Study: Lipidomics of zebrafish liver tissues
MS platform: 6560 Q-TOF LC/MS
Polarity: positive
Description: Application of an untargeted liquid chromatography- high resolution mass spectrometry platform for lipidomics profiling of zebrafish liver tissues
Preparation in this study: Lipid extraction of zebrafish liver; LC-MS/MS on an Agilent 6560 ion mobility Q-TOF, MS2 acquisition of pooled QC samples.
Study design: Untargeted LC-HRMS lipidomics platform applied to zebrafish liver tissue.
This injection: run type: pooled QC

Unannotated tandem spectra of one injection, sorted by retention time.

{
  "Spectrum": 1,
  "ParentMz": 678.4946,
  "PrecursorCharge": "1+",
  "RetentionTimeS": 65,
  "peak_list": {"133.0847": 893,"156.0397": 999,"552.4573": 219,"600.8453": 383}
}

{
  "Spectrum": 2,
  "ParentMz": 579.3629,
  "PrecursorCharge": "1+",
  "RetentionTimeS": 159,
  "peak_list": {"89.0590": 999,"105.0682": 304,"106.0733": 245,"120.0767": 197,"135.0898": 212,"143.0677": 275,"306.1420": 151,"342.1314": 155,"433.1061": 133,"579.3551": 233}
}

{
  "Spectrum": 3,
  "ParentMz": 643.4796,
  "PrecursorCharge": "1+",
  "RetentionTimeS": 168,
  "peak_list": {"87.0444": 999,"117.0901": 78,"207.1144": 169,"383.2470": 105,"416.2586": 32,"610.4169": 84,"627.4439": 136}
}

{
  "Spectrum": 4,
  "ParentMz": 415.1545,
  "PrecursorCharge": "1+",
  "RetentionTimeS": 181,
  "peak_list": {"113.1350": 179,"119.0831": 144,"133.0640": 90,"151.0957": 175,"269.2641": 50,"319.2814": 284,"377.2669": 99,"415.1525": 999}
}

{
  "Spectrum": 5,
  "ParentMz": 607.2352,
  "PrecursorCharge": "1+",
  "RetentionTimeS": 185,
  "peak_list": {"191.1060": 293,"207.1532": 49,"308.2656": 187,"321.0701": 65,"331.1338": 67,"349.1341": 167,"525.2362": 51,"528.8992": 34,"607.2282": 999}
}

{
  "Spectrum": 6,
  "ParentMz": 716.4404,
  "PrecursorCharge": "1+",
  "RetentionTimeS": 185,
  "peak_list": {"69.0668": 55,"133.0830": 412,"225.1314": 183,"373.2092": 127,"438.2302": 46,"699.4058": 336,"716.4395": 999}
}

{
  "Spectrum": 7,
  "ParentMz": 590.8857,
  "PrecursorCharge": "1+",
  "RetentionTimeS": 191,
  "peak_list": {"71.0855": 634,"80.9510": 652,"90.0631": 626,"133.0839": 364,"135.1026": 536,"232.0691": 498,"259.0937": 758,"398.2983": 339,"518.3260": 999,"573.2996": 340}
}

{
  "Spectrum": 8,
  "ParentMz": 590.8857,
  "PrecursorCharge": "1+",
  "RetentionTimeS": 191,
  "peak_list": {"75.0453": 290,"133.0863": 850,"161.1141": 359,"219.1073": 442,"240.1122": 351,"491.2607": 482,"491.7699": 296,"582.3723": 347,"582.8630": 268,"590.8806": 999}
}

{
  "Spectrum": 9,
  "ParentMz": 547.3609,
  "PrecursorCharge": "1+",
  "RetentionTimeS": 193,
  "peak_list": {"87.0419": 150,"89.0599": 145,"147.0794": 159,"153.1262": 200,"215.0658": 165,"292.2289": 252,"469.3542": 117,"499.1947": 89,"547.3627": 999}
}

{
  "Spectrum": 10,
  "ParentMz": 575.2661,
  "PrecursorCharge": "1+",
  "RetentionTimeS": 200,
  "peak_list": {"90.0639": 212,"479.3856": 58,"517.2812": 66,"575.2634": 999}
}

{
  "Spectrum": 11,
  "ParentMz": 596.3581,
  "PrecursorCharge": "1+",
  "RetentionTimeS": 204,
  "peak_list": {"171.1419": 94,"184.0715": 999,"215.1254": 143,"322.2457": 128,"354.2971": 104,"382.1807": 77,"411.8285": 55,"596.3588": 425}
}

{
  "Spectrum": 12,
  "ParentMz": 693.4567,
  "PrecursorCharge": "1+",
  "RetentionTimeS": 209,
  "peak_list": {"89.0593": 413,"112.8947": 880,"139.9158": 300,"184.0746": 141,"214.0368": 259,"261.2180": 195,"265.1662": 158,"476.0042": 316,"676.3777": 186,"693.4506": 999}
}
